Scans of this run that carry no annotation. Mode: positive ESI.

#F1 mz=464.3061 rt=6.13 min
mass/charge,Relative intensity
464.3118,100
446.2912,10
391.2818,6
350.2746,7
347.1997,9
327.2142,8
310.3054,20
309.1992,9
293.2970,12
292.2977,42
245.1259,6
233.2012,6
221.1306,10
215.0129,7
198.0578,9
197.1454,8
173.0159,14
171.0072,12
155.0094,7
153.0934,11
111.0780,7
98.1023,10

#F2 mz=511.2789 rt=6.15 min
mass/charge,Relative intensity
509.3299,20
493.3074,19
370.2383,14
308.3077,16
307.2172,18
296.1555,26
295.2194,16
295.1499,85
287.1801,17
260.1468,14
245.1303,15
239.1218,100
231.1197,14
221.0753,14
207.0923,20
184.0709,31
176.1550,22
171.1049,21
167.1078,18
123.0762,15
119.0869,21
99.0817,20

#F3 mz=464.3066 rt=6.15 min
mass/charge,Relative intensity
464.3134,100
462.2394,9
446.3002,11
443.3690,8
418.2359,8
385.3026,8
347.2215,9
323.2218,12
317.0415,8
310.3068,25
309.2713,9
309.0935,10
292.3004,66
259.1322,9
251.0970,8
249.2547,8
249.1597,8
207.0581,8
173.0203,14
171.0071,10
168.1113,11
117.0689,8

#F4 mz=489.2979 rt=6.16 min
mass/charge,Relative intensity
489.2996,10
472.3081,9
472.2719,5
471.3457,9
471.2974,20
443.2673,8
309.1763,7
276.1746,8
275.1705,7
274.1730,22
273.1697,100
227.1272,31
217.1404,17
197.0715,6
189.1070,5
181.1226,5
171.0838,6
135.0826,6
125.0967,16
121.1020,6
109.0633,5
97.1052,7

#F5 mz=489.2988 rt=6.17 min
mass/charge,Relative intensity
489.3006,10
473.3123,12
471.2911,28
445.2404,11
443.2734,15
442.2053,10
424.2905,14
354.1411,11
309.1731,10
287.1781,9
274.1760,14
273.1661,100
257.1546,12
243.1613,13
227.1275,79
217.1398,18
217.1094,13
173.1148,13
171.1205,13
161.1362,11
135.0793,9
107.0840,10

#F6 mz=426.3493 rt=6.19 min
mass/charge,Relative intensity
424.2626,68
380.8204,84
368.2758,62
347.2413,62
297.1988,79
297.1613,79
283.1412,79
273.1518,87
267.1861,72
265.2575,100
259.1334,68
254.0820,72
217.1605,62
212.1603,71
195.1023,60
193.1232,77
189.1182,74
187.1487,74
149.1282,61
145.0999,81
139.1124,65
138.0962,66

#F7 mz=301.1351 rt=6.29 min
mass/charge,Relative intensity
299.0539,42
285.2357,37
267.2687,51
237.2133,53
235.1647,72
217.0370,72
206.2247,25
175.1075,71
173.1191,49
112.0865,57
109.0994,100

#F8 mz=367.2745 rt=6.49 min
mass/charge,Relative intensity
365.2522,100
365.1377,44
295.1671,19
279.1374,39
239.1809,27
230.0764,23
209.1078,23
207.1025,25
193.0824,22
189.1612,24
141.0917,25
107.0847,25
99.9882,34

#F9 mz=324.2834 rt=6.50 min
mass/charge,Relative intensity
324.2879,100
309.2718,10
307.2698,14
285.2606,13
279.2197,13
235.1276,12
231.7481,4
230.2798,12
229.0830,11
225.1078,13
224.0586,11
220.0501,5
217.2060,21
217.1902,15
213.1311,13
205.8388,4
195.0990,15
175.1444,18
109.0988,13

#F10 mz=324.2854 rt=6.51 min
mass/charge,Relative intensity
324.2895,100
308.1986,11
307.2538,11
306.2987,8
281.2407,9
279.2286,7
277.2128,7
271.0968,9
265.2375,5
263.2365,12
261.2283,6
255.1248,8
251.2382,7
250.2508,9
217.1390,9
208.1035,5
199.1626,8
179.1854,7
175.1473,12
150.1185,9
123.1210,6
81.0714,7

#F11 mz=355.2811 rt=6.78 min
mass/charge,Relative intensity
355.2797,97
353.2757,34
339.2310,20
338.2733,23
337.2800,37
332.2650,21
331.2979,100
313.2874,44
291.0629,22
281.2183,18
264.2418,50
263.2350,65
245.2284,67
235.1766,19
197.1751,20
197.0750,20
195.1398,25
181.0854,25
180.1799,19
149.1291,19
141.1351,19
98.0699,28

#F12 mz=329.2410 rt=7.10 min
mass/charge,Relative intensity
327.2801,30
327.2083,24
313.2677,100
311.2892,17
311.2304,48
287.2074,22
245.1527,19
239.2388,48
204.1897,20
201.1582,34
201.1243,22
179.1067,21
167.0883,30
157.0855,18
147.0798,26
137.1274,17
133.1031,17
121.0598,18
107.0844,22
97.1009,23
93.0481,18
90.0526,19

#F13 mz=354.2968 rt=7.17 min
mass/charge,Relative intensity
350.3119,17
349.3054,12
337.3063,14
335.2632,12
332.3089,27
332.2785,13
331.3101,64
313.2921,17
311.1961,14
291.2417,14
181.0931,13
133.0897,12
131.0853,10
131.0574,12
123.0846,15
113.0829,17
95.0903,12
91.0532,17
90.0532,100
89.0421,13
85.1025,14
85.0483,16

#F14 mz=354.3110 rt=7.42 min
mass/charge,Relative intensity
354.3138,100
333.2919,7
332.3018,34
331.3425,8
331.2981,93
329.2831,9
313.2865,22
310.3108,9
297.3083,9
295.2436,8
254.2886,6
228.0170,7
218.1287,7
185.8878,5
173.1294,4
159.1120,7
147.0802,6
141.0864,7
137.0561,11
117.0724,15
113.0724,11
99.0625,20

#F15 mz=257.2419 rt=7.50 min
mass/charge,Relative intensity
239.1349,54
237.2261,48
231.1158,70
221.1857,65
211.1374,54
173.9717,61
153.1216,84
121.1051,100
95.0864,87

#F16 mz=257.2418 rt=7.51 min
mass/charge,Relative intensity
257.2454,100
253.8440,5
241.1843,4
239.2406,5
238.2198,3
220.1357,1
217.0850,4
215.2073,5
201.1892,3
173.1497,3
143.1075,5
141.0947,5
121.0989,4
117.0957,4
113.1376,6
103.0739,4
101.0609,6
99.0224,4
97.0618,7
85.0868,5

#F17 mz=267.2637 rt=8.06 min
mass/charge,Relative intensity
208.1131,57
141.1545,100
117.0881,24
109.1002,55
95.0871,88

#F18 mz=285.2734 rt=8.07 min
mass/charge,Relative intensity
283.2794,48
283.1259,40
269.2375,66
251.1697,48
227.2026,41
187.1667,65
167.1414,60
159.1382,40
145.1286,57
141.1575,30
135.1167,76
128.9621,51
125.0946,44
118.0818,35
107.0834,29
97.0987,23
97.0648,58
91.0494,41
89.0573,100

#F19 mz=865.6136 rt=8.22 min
mass/charge,Relative intensity
865.6234,100
863.6253,1
863.5934,1
862.6684,2
861.6777,2
805.5037,1
758.3322,1
690.4955,1
560.8016,1
431.2213,1
417.3714,1
409.2225,1
407.2884,1
371.2475,1
351.1767,1
271.1526,1
257.0018,1
233.1687,1
175.1343,1
175.0925,1
175.0225,1
173.0902,1

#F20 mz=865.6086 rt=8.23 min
mass/charge,Relative intensity
863.5937,60
862.6334,64
849.6413,61
778.5784,58
757.4847,60
669.4980,53
627.3696,59
504.3076,59
468.7612,54
464.2984,59
380.3399,100
322.1397,58
311.1924,82
264.2061,81
255.1571,54
241.1015,99
235.1369,56
233.1695,68
219.1196,93
213.1495,98
212.1745,69
197.1527,86

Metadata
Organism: Mus musculus
Mass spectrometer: maXis
Preparation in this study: Mouse samples and SA113 culture extracts (EtOAc/CHCl3 or MeOH) analysed by LC-MS on a maXis qTOF instrument.
Sample: group: G1
Study: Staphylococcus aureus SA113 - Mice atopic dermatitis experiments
